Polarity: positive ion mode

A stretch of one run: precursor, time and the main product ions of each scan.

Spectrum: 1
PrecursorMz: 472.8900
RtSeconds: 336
m/z	интенсивность (%)
199.0158	19
200.9532	100
219.0530	16
226.9434	19
226.9537	22
226.9828	40
238.2330	18
242.9147	21
244.0670	17
259.1460	16
270.8953	17
272.1161	19
276.9020	16
295.2147	16
306.8955	18
326.9226	16
334.9257	17
358.9818	18
384.9273	24
394.8816	28
397.8842	17
401.3053	20
403.8853	18
413.2796	31
415.2516	16
416.2130	19
420.8698	20
446.8795	16
$$$$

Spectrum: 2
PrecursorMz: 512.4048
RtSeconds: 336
m/z	интенсивность (%)
199.1260	20
225.0521	19
226.9521	92
242.0355	20
267.9266	27
268.9562	19
274.1223	22
296.8028	25
300.9843	22
302.7968	30
307.8107	20
317.1924	19
327.2001	100
328.2046	34
332.8334	22
340.8969	22
366.8731	20
374.8590	19
375.9416	19
377.8912	19
384.9136	19
394.8681	32
421.8952	27
453.7727	19
453.8477	24
465.2973	20
469.4041	19
490.3921	19
$$$$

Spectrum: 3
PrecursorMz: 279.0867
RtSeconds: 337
m/z	интенсивность (%)
197.0083	25
201.0476	100
202.0211	18
203.0001	34
203.0153	25
204.0115	7
205.0151	17
209.0183	12
219.0530	48
219.0663	24
220.9284	10
221.0604	8
222.8552	10
224.8822	6
233.0703	6
233.9499	4
237.0389	8
246.0842	10
250.1811	8
255.0519	8
257.8981	9
260.1747	10
264.1303	8
277.2001	7
$$$$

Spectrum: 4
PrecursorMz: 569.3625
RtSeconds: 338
m/z	интенсивность (%)
200.9565	17
226.9537	100
226.9783	18
232.9089	40
237.8826	11
246.1803	12
258.9352	14
260.9291	17
270.9507	21
272.9411	14
294.9395	19
295.9463	17
362.9250	60
362.9375	30
366.2459	12
371.2307	40
376.9187	18
382.9010	12
390.9164	20
404.9142	15
430.8308	25
430.8871	11
430.9137	35
434.9688	12
436.8721	20
444.8954	14
453.8258	15
524.8958	14
$$$$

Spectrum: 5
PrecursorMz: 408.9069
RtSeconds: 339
m/z	интенсивность (%)
195.1208	100
195.1434	11
204.9585	36
206.1555	14
214.1664	14
221.1492	13
225.0774	13
225.2290	12
226.9521	25
227.1975	15
244.9234	13
252.9440	13
270.9785	19
272.9465	33
272.9855	14
278.8873	12
279.1507	13
280.9240	20
288.9178	12
292.9414	14
294.9754	14
323.9236	12
324.8863	15
339.0312	21
348.1450	12
350.8953	12
355.0655	12
378.1739	15
$$$$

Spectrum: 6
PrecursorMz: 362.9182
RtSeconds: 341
m/z	интенсивность (%)
195.1455	18
198.9057	18
204.1471	24
205.0142	21
206.0808	19
222.8621	17
225.0513	36
226.9559	100
226.9830	20
227.0568	19
230.8973	20
248.9550	19
251.0608	18
267.1942	21
272.9500	18
274.9314	18
282.9102	18
291.8943	18
291.9126	17
292.9440	19
296.9848	18
299.9335	19
302.2205	17
304.8769	19
304.9998	17
306.8473	21
321.9869	19
329.9548	17
$$$$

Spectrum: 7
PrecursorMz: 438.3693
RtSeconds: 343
m/z	интенсивность (%)
198.9554	8
224.9511	6
226.9415	9
226.9541	13
232.9068	20
239.1465	100
240.1507	6
258.9735	6
260.2561	6
288.9204	6
300.8806	11
301.2021	8
302.9075	6
304.8956	6
308.9586	6
311.9038	6
321.8881	6
322.8898	14
325.0128	6
338.9412	12
342.9876	18
346.8580	6
351.1219	7
364.9785	6
367.8570	11
371.1605	7
381.9315	9
391.9176	8
$$$$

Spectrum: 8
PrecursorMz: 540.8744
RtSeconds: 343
m/z	интенсивность (%)
198.9608	30
200.9532	82
221.1400	30
225.0574	32
226.9512	79
226.9747	34
267.9250	26
268.9866	19
288.9221	34
305.9207	28
306.8565	31
310.9508	21
327.2042	75
329.2461	19
336.9301	100
336.9512	44
358.9326	23
363.8213	18
380.1561	22
402.9108	26
403.2549	19
404.8962	23
406.9522	24
418.9021	21
427.9085	19
471.0351	26
492.8495	41
530.9301	19
$$$$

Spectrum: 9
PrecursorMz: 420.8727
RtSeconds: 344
m/z	интенсивность (%)
208.9585	22
216.9251	83
216.9375	24
217.0683	26
218.9239	38
225.0544	43
226.9496	100
226.9691	26
239.1577	26
244.9545	21
254.9957	28
263.9512	27
286.9359	22
288.9230	26
294.9465	26
308.9101	24
309.8525	26
322.9564	88
323.2545	23
324.9736	33
327.9308	24
332.9647	22
366.1140	26
375.8882	22
377.9269	24
383.3325	22
386.4347	22
411.8242	26
$$$$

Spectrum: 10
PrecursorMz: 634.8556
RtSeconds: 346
m/z	интенсивность (%)
225.0511	21
226.9533	100
232.9123	27
242.9287	29
268.9054	14
288.9211	34
294.9429	53
306.8821	13
344.8978	18
346.9835	13
361.9929	14
362.9299	40
372.1491	13
430.8444	16
430.9111	49
430.9258	24
433.1908	16
443.8770	19
445.9642	13
451.9648	13
452.9807	21
498.8113	20
557.4211	18
568.8055	14
576.8879	14
578.8529	14
603.8145	14
618.6803	14
$$$$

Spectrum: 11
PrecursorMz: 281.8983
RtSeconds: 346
m/z	интенсивность (%)
194.9445	21
196.1004	18
198.9662	17
201.0520	26
202.0137	19
203.0637	32
205.0186	16
208.9054	19
212.2330	13
213.0991	13
213.1662	14
219.0575	13
220.0578	14
220.0714	18
220.0919	11
220.9329	14
223.0929	14
225.0510	19
235.1338	13
235.2206	14
237.0658	30
249.1628	16
250.1803	51
250.1980	16
251.1820	15
254.1433	15
279.1149	14
280.0974	100
$$$$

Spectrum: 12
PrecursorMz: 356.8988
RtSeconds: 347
m/z	интенсивность (%)
195.1220	10
197.1178	11
210.9682	9
220.9337	100
222.0128	9
229.0958	9
231.0020	8
232.9112	20
240.9840	12
245.9834	9
254.9884	10
257.9836	17
258.1883	10
258.9883	12
262.0595	9
266.1094	10
268.2487	9
277.2180	10
288.9203	33
299.9240	17
299.9538	8
305.0292	8
310.0169	12
321.2786	9
321.3225	8
321.3390	9
329.9251	16
331.9208	24
$$$$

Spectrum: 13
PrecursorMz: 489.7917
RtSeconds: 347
m/z	интенсивность (%)
214.9422	22
217.0096	22
225.0524	37
226.9531	54
226.9657	66
238.8903	23
254.9738	29
268.9763	25
281.9763	24
288.9247	100
300.8807	23
300.9126	24
316.9615	28
335.9434	28
340.9732	25
350.8121	28
354.1171	25
370.7182	23
372.9380	25
392.9923	24
395.8653	28
397.8292	24
410.3004	22
419.3659	29
439.0602	42
444.9691	23
453.7829	42
481.2384	24
$$$$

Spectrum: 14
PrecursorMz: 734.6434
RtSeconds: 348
m/z	интенсивность (%)
198.9526	19
200.9533	12
226.9529	100
232.8962	11
243.1418	9
262.9276	8
372.8670	8
374.1747	8
392.8778	13
402.8554	12
405.9492	10
416.9034	8
427.8927	8
431.9173	10
438.6593	9
446.9701	9
460.9179	10
467.8831	8
501.8448	13
518.9041	9
523.8851	9
526.8323	8
537.3813	10
576.8768	9
593.3877	9
599.8901	9
641.0505	8
689.9953	12
$$$$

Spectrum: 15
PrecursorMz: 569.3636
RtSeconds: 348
m/z	интенсивность (%)
198.9519	15
226.9506	100
226.9724	9
232.9059	10
252.9419	9
270.9480	14
270.9753	9
278.9155	7
294.8805	9
294.9370	33
314.9105	9
322.9685	12
362.9163	10
362.9285	21
362.9408	10
371.2285	31
376.9186	13
379.8080	8
388.9125	13
395.8927	6
402.9199	12
424.8959	10
430.9069	18
432.9376	10
434.9203	9
435.9287	10
436.8707	7
439.8475	8
$$$$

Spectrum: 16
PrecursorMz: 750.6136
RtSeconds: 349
m/z	интенсивность (%)
198.9586	11
216.9260	16
216.9397	11
226.9506	100
226.9691	19
242.9279	14
243.9417	13
246.9422	9
262.9188	13
272.9414	13
272.9728	8
286.9373	11
362.9146	8
385.1734	8
398.8881	8
420.8780	11
430.9123	27
445.8727	9
463.0085	9
488.9338	10
498.8997	14
569.3642	9
569.3815	9
611.8419	9
617.8052	9
705.8397	8
720.9595	8
750.6246	52
$$$$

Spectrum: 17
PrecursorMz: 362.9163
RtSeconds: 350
m/z	интенсивность (%)
208.8846	28
218.9216	17
220.0669	16
221.9535	19
224.8990	32
226.9368	19
226.9523	100
228.2139	19
246.9558	30
254.8906	26
262.8804	18
263.9148	26
267.0241	16
267.9004	18
276.8854	30
277.2103	16
281.8852	24
292.9833	16
301.9092	19
303.9234	17
307.1557	16
308.9424	16
309.2681	16
323.9567	33
328.2580	18
332.9188	36
338.8564	18
345.2065	18
$$$$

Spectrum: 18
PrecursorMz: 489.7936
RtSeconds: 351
m/z	интенсивность (%)
200.9499	30
209.8756	20
216.9184	33
226.9461	23
227.9526	20
230.0444	24
241.9212	26
251.9055	21
254.8833	20
254.9370	21
254.9713	36
269.9966	20
274.9466	24
280.8746	21
284.9615	23
288.9193	100
304.9266	25
308.9101	22
331.9193	36
364.8732	25
392.9074	22
428.8016	47
443.8718	26
458.0579	26
463.7829	22
471.7652	29
471.7818	28
471.7992	41
$$$$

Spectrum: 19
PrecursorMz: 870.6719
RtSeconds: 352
m/z	интенсивность (%)
198.9524	14
198.9573	23
198.9604	14
202.9917	11
219.0643	11
225.0728	12
226.9520	100
242.9175	12
242.9294	12
244.9234	12
288.9267	21
294.9412	12
321.9188	10
364.8761	10
396.8893	10
402.9107	11
412.9745	10
439.2109	10
453.8412	10
471.7086	10
616.9224	11
635.0031	10
696.2057	10
734.6608	22
768.3617	16
787.9274	11
806.9430	11
848.3008	12
$$$$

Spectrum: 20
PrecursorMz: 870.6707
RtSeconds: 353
m/z	интенсивность (%)
226.9484	100
242.9252	15
242.9451	7
243.9419	9
256.9659	11
260.9678	6
270.2029	5
270.9759	6
288.9171	8
370.8892	5
376.9419	5
398.8309	8
422.8785	8
430.9062	5
498.8967	5
504.0111	5
558.7881	5
608.4568	15
609.4625	5
668.7968	5
672.2732	5
701.7462	5
755.8403	5
782.7623	6
813.3829	5
827.7947	7
840.7740	5
868.6877	6
$$$$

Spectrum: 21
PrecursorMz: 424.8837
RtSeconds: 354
m/z	интенсивность (%)
195.1198	18
198.9567	18
203.0681	15
220.9339	61
220.9460	23
220.9574	27
225.0571	25
226.9461	23
227.1767	12
239.1473	47
239.1719	16
245.1238	57
246.1251	13
287.8598	16
288.9238	100
288.9480	26
290.8674	14
300.9630	14
318.8631	13
318.9310	17
321.0345	13
322.9518	15
331.9404	16
356.9038	14
357.0145	17
395.9993	13
404.7072	13
422.7751	15
$$$$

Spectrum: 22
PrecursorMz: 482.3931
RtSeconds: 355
m/z	интенсивность (%)
198.9748	15
207.1348	20
220.9034	14
220.9170	15
220.9370	22
226.9523	69
235.9020	14
283.1737	100
283.2024	42
284.1726	34
286.9385	27
288.9256	23
298.1467	17
308.9478	17
310.9313	18
315.0097	14
316.9498	17
351.1620	17
358.9355	14
363.0538	17
381.9012	15
382.9699	18
384.9166	14
384.9857	15
387.9829	45
435.3696	15
465.3714	28
480.8254	19
$$$$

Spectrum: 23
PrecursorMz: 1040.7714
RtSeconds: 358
m/z	интенсивность (%)
216.9465	9
226.9516	100
226.9651	20
235.9325	10
245.0246	11
254.9468	9
256.9669	15
267.9229	9
270.1551	10
272.9337	9
343.2326	10
362.8963	10
362.9271	25
398.8282	9
428.9224	9
430.9062	9
439.8977	9
475.0244	9
515.8852	13
603.5334	9
618.8311	11
642.8362	11
692.9016	15
694.1755	9
717.4207	9
763.9381	11
788.7354	10
1022.7993	9
$$$$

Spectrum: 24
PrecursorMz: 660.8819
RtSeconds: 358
m/z	интенсивность (%)
198.9558	59
226.9505	100
226.9697	43
248.9332	22
284.9634	22
328.9173	27
357.1520	28
362.9220	31
368.8790	26
386.9704	29
399.9479	24
400.9441	24
408.9124	22
413.9207	23
422.8412	26
430.8998	29
476.3614	23
498.2097	22
499.9864	22
503.9321	22
517.9734	22
522.9429	25
537.9564	32
560.8309	27
565.8412	26
592.9044	29
625.7980	34
658.5121	24
$$$$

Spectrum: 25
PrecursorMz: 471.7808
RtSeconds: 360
m/z	интенсивность (%)
196.1207	25
198.9294	14
198.9618	15
200.9516	100
208.8853	47
210.9125	22
226.9556	30
251.8691	15
258.9662	15
262.0100	20
265.8572	18
268.9035	15
283.1754	15
288.9232	25
292.9191	18
294.9480	26
296.9584	17
305.9093	37
305.9204	33
318.0163	17
323.9705	16
336.8615	15
344.9335	15
362.2871	16
413.2565	28
431.3702	15
434.1758	19
469.3225	68
$$$$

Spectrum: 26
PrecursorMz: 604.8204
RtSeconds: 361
m/z	интенсивность (%)
199.9130	6
200.9533	7
216.9285	8
225.0590	10
226.9515	100
232.9091	6
262.9220	21
266.9891	6
288.9247	8
305.9362	8
322.9160	6
336.9347	13
376.8177	7
394.9947	6
398.8916	19
402.9697	6
424.8947	7
429.8754	7
430.8966	6
453.7890	7
460.0979	7
473.8522	6
479.9481	7
536.8444	12
537.8163	8
539.0765	8
554.8797	7
565.1649	6
$$$$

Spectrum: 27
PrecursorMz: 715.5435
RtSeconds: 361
m/z	интенсивность (%)
221.1332	6
226.9490	39
226.9898	13
254.9150	5
270.9719	6
288.9265	7
303.2113	10
303.2289	17
330.8730	5
362.9223	10
366.1111	6
398.8321	6
435.3208	100
436.3253	31
436.3528	8
436.8721	8
452.8471	5
453.3228	6
456.9282	5
459.0609	6
466.8406	6
476.3513	7
507.7986	6
518.8378	6
638.8354	6
653.7814	6
671.7995	6
713.5560	19
$$$$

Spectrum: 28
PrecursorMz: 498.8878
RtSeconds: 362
m/z	интенсивность (%)
225.0530	10
226.9510	100
226.9787	7
245.0076	4
247.1083	4
262.9896	4
267.9329	4
283.1818	6
294.8745	6
325.7362	5
331.9125	4
360.8841	4
362.8612	12
362.9238	6
368.9416	7
372.9202	4
401.0171	4
430.8358	9
463.3148	4
489.8110	6
$$$$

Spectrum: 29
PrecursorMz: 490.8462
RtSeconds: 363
m/z	интенсивность (%)
198.9547	15
200.9556	18
226.9569	48
253.1924	14
257.0114	13
288.9227	100
288.9443	33
325.2668	12
352.8134	13
354.8838	13
355.0193	14
364.7212	16
374.8909	29
376.9484	13
378.8678	13
381.8084	15
422.8751	26
422.9997	21
424.9118	22
428.8368	14
442.9435	13
444.9785	27
450.8362	12
471.8051	16
475.2887	13
488.8915	14
489.3380	20
489.3436	27
$$$$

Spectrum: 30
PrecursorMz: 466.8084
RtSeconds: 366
m/z	интенсивность (%)
194.9360	14
200.9492	22
208.9563	12
225.0577	17
226.9553	23
245.1198	14
260.9209	12
262.9246	36
270.9507	13
271.2456	12
274.1755	14
276.9437	15
281.1595	12
283.1743	100
284.1758	11
300.8967	11
302.1673	14
317.2442	17
320.9714	14
328.8796	14
347.8794	14
366.9346	13
369.8963	12
377.2487	11
379.3656	13
402.9568	11
439.8977	13
440.0037	12
$$$$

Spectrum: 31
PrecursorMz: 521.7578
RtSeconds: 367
m/z	интенсивность (%)
194.8911	25
198.9540	50
200.1187	25
223.1684	27
226.8999	26
226.9524	100
242.9281	42
246.9423	26
249.8736	26
273.9094	31
298.9508	31
300.8884	39
314.9057	32
315.0667	25
321.8221	25
326.8810	28
327.0277	25
331.9208	27
349.0869	25
382.9183	61
384.8579	37
394.3378	25
396.9091	28
396.9320	30
414.8836	25
435.9012	40
461.8760	25
519.4512	36
$$$$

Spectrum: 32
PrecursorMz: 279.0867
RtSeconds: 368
m/z	интенсивность (%)
196.0575	9
197.0104	7
199.0547	7
201.0482	100
202.0451	25
202.1290	7
203.0792	11
204.0093	7
204.0919	18
205.0251	7
205.2093	7
206.0215	8
210.1130	8
217.0367	7
218.0437	9
219.0546	45
220.0351	8
220.9466	8
232.1761	7
235.1783	8
236.0289	7
238.9116	8
238.9897	7
241.1028	7
245.2181	8
252.2288	10
263.0964	9
264.1577	7
$$$$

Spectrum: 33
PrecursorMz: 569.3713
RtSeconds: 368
m/z	интенсивность (%)
198.9510	11
216.9262	9
225.0508	11
226.9508	100
246.9182	8
251.1578	8
256.9700	10
265.1713	8
282.0071	9
296.9637	7
303.9527	8
328.9113	9
340.9152	10
362.9181	19
368.8841	9
371.2257	10
371.2436	17
372.2356	11
375.9185	8
404.8993	10
409.0238	8
430.9134	22
435.9018	11
453.2740	7
479.7685	10
492.9611	11
498.8443	9
510.9632	8
$$$$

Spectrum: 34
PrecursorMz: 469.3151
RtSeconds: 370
m/z	интенсивность (%)
200.9512	43
204.9199	24
207.8823	21
220.9375	18
226.9521	47
232.9581	18
236.8787	22
242.9700	19
247.2406	18
262.9208	78
274.8983	18
283.1759	100
284.1810	30
286.9385	18
288.9646	22
305.9266	31
311.1230	19
330.9164	32
332.9256	22
352.8968	20
358.9586	22
359.2864	20
362.9080	19
363.9848	19
393.9670	20
411.0107	21
440.2445	23
462.1195	22
$$$$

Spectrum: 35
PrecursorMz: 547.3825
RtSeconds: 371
m/z	интенсивность (%)
198.9553	4
200.9798	4
211.0260	6
226.9520	24
258.9615	6
294.9409	4
305.1379	100
305.1678	7
305.1849	7
306.1440	18
306.1692	5
306.9184	5
323.1499	40
$$$$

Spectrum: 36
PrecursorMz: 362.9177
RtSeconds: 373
m/z	интенсивность (%)
216.9149	14
218.8672	12
223.1066	11
225.0522	20
226.0499	12
226.8938	23
226.9092	13
226.9524	100
226.9991	17
227.0499	11
249.0468	13
251.1311	11
252.8905	12
263.9463	13
264.9420	12
268.9135	11
294.9322	20
295.0911	11
295.9095	11
295.9636	20
302.9048	12
303.8780	12
304.9169	13
325.2695	12
330.9259	11
332.9093	16
348.3250	12
361.3175	12
$$$$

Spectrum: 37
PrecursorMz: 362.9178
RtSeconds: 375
m/z	интенсивность (%)
208.8656	6
214.9152	7
222.8666	7
225.0531	29
226.9506	100
228.8943	8
232.8951	6
235.8690	7
236.9035	13
244.9018	6
256.9746	6
262.9226	8
264.9071	8
276.9096	7
277.9550	9
294.8783	12
295.9516	9
303.1606	6
305.1977	8
309.9010	6
317.0807	6
335.1470	7
349.1282	6
350.9383	8
360.3231	7
361.0586	6
361.1197	6
361.2273	6
$$$$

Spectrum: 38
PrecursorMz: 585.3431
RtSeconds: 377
m/z	интенсивность (%)
200.9502	28
216.9150	31
226.9446	100
226.9842	20
232.8997	15
288.9204	18
315.0314	14
334.9257	14
337.9384	16
345.1296	14
362.9239	45
366.8906	14
371.1684	19
371.2298	32
380.9116	20
398.8856	14
435.0981	14
446.8951	21
446.9087	34
450.8989	15
451.8378	21
451.9224	25
468.7907	18
470.8163	17
472.8139	14
474.3555	15
519.2842	16
582.2388	15
$$$$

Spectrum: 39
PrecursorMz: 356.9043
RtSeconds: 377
m/z	интенсивность (%)
200.9512	21
204.9331	11
211.9409	10
218.9170	11
220.9344	100
220.9739	11
221.9398	11
222.9238	11
228.0497	11
240.9389	14
240.9797	24
251.9250	12
253.0146	11
254.2482	11
255.1253	13
258.9883	13
261.0420	11
262.1909	12
283.2579	14
284.0003	12
288.9199	81
289.9283	10
305.0399	10
327.1634	12
338.3468	19
339.3400	45
355.1549	10
355.2010	11
$$$$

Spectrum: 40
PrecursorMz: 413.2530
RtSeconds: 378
m/z	интенсивность (%)
208.8833	53
211.9231	50
217.1269	53
218.9454	100
226.9514	88
230.8927	50
239.8803	50
275.7264	53
278.9026	55
282.9050	53
286.8063	64
299.8407	50
301.1410	90
308.9262	53
312.2824	53
312.9022	52
317.9617	62
321.8727	91
340.9703	52
348.8823	52
348.9881	57
353.1671	52
364.8985	60
365.9969	52
383.7971	52
383.9471	53
395.3950	98
400.8607	55
$$$$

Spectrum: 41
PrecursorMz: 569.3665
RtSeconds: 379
m/z	интенсивность (%)
198.9555	12
200.9500	11
226.9516	100
232.9441	10
267.9304	10
270.9583	18
294.9178	11
304.8792	12
316.8027	11
334.8136	11
336.8039	12
362.9274	17
363.0275	12
371.2263	57
372.2340	13
379.9129	11
388.9817	11
392.8593	13
450.7743	11
450.8322	10
453.7835	11
471.7933	24
487.8068	37
489.8020	22
490.8141	12
495.7705	10
498.8214	15
521.9003	10
$$$$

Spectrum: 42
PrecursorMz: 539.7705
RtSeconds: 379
m/z	интенсивность (%)
200.9511	56
218.9193	29
226.9617	46
256.9575	22
282.2797	21
289.9361	22
294.9360	22
325.2170	21
327.1989	49
330.8394	40
334.9151	25
336.9037	21
336.9244	100
362.9027	41
375.0102	21
379.8637	21
402.9045	23
403.9070	27
404.8519	21
404.8889	21
428.8893	36
464.9803	23
465.8026	25
479.8642	25
480.2315	23
481.7926	21
492.9786	21
497.8202	23
$$$$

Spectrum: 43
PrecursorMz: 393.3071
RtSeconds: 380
m/z	интенсивность (%)
195.1213	100
196.1218	11
198.9545	43
230.9182	11
230.9624	11
234.9765	8
237.1686	13
251.9493	8
253.0950	9
257.9719	8
259.8735	9
264.2323	13
265.0467	8
276.9122	11
287.9195	9
291.2042	11
297.9617	10
313.2570	9
315.2570	9
317.1733	8
331.9236	11
342.9065	9
353.2017	9
376.2087	11
377.1922	11
391.3086	16
391.3583	9
393.3040	16
$$$$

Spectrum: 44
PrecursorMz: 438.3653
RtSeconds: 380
m/z	интенсивность (%)
195.1263	9
196.1250	12
219.0031	8
220.9420	9
221.1628	8
223.8435	8
232.9080	12
232.9268	11
236.9635	9
239.1516	100
239.1705	13
240.1529	24
252.9781	8
254.9015	11
300.8937	18
320.8946	9
334.9677	8
340.9323	14
366.8584	8
371.1545	8
377.9268	22
379.3179	8
381.9544	21
382.9279	8
385.9925	9
386.7417	12
409.9314	8
426.3551	8
$$$$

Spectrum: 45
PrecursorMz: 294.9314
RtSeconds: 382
m/z	интенсивность (%)
202.0854	15
202.8456	6
203.1139	17
207.1171	17
208.8899	7
213.0075	14
225.0536	58
226.9496	100
228.9452	16
229.1700	6
235.1690	17
236.9942	15
247.0938	17
252.9173	20
256.9746	14
262.9127	19
274.0133	10
277.1287	17
277.1848	17
281.0542	13
282.9411	18
285.1702	17
290.3194	6
291.1546	18
293.2794	13
$$$$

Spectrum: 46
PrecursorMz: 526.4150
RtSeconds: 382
m/z	интенсивность (%)
197.0770	11
198.9569	53
226.8953	11
226.9514	76
226.9639	25
243.9517	12
247.0337	12
256.9967	21
258.9021	11
277.9637	16
288.9174	17
315.9069	11
319.0731	13
324.9438	11
327.2015	100
329.1997	12
335.8002	14
427.8910	16
436.8511	24
456.9478	13
469.3019	17
469.3217	15
471.8051	11
476.8894	14
492.7883	11
500.1044	12
510.3839	15
523.6013	12
$$$$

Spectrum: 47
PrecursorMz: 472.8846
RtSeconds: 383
m/z	интенсивность (%)
197.8923	10
200.9507	100
200.9902	11
202.9045	10
202.9372	11
210.8748	10
216.9623	11
220.8874	10
226.8952	21
226.9501	42
232.9067	11
242.9342	10
256.2316	11
265.0442	10
267.9981	9
269.1596	12
272.9399	18
272.9602	10
280.8259	10
288.9202	23
294.9142	43
333.0345	10
337.8596	10
343.9050	11
378.9543	11
400.9833	10
401.3106	10
425.8874	10
$$$$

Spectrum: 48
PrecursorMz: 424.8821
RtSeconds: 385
m/z	интенсивность (%)
195.1198	14
218.9172	20
218.9270	19
220.9340	83
225.0406	11
226.9822	16
237.0766	11
239.1480	100
239.1655	18
239.1814	16
240.1560	22
242.9234	14
245.1187	74
246.1171	26
287.9225	14
288.9167	98
288.9388	31
306.0353	11
316.8844	11
324.3170	17
324.3315	11
325.9159	13
331.9205	52
332.2919	15
355.0052	16
357.1483	12
409.4481	12
417.0115	12
$$$$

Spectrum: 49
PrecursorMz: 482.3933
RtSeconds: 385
m/z	интенсивность (%)
212.9516	19
218.8627	17
225.0590	17
226.8927	27
232.8577	17
242.9199	16
257.1042	20
265.1856	18
274.9263	20
283.1738	100
283.1877	71
289.8448	17
330.8323	27
342.9122	17
360.0238	19
369.9052	17
384.0101	17
389.8789	20
393.8638	18
395.8227	23
413.8148	17
415.1892	20
415.9069	28
421.8942	17
424.0193	17
439.8785	17
440.8872	16
450.0532	17
$$$$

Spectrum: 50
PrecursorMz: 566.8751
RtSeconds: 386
m/z	интенсивность (%)
214.9377	6
216.9168	15
224.9901	6
225.0512	44
226.9516	100
274.0183	6
278.9001	7
288.9504	8
294.9390	19
345.9378	6
349.2656	6
362.9258	40
362.9457	11
363.1111	7
366.9727	6
370.9054	6
371.2283	11
373.9408	7
381.2822	6
393.8304	7
430.8339	18
430.9065	25
430.9290	14
480.9496	6
497.8833	8
498.8436	9
504.8294	6
509.8566	7
$$$$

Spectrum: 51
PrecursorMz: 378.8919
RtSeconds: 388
m/z	интенсивность (%)
195.1202	100
195.1381	33
195.2246	11
203.0845	26
213.8909	12
218.8672	13
220.0692	12
225.0429	16
226.8838	27
226.8941	25
235.8737	12
238.1574	13
250.0842	12
253.9627	11
262.8705	14
263.0269	11
273.2030	12
274.9288	12
283.0441	11
295.9305	14
297.9326	12
308.8886	13
309.9064	12
322.9485	33
335.9771	13
337.9688	22
345.7755	12
364.2126	13
$$$$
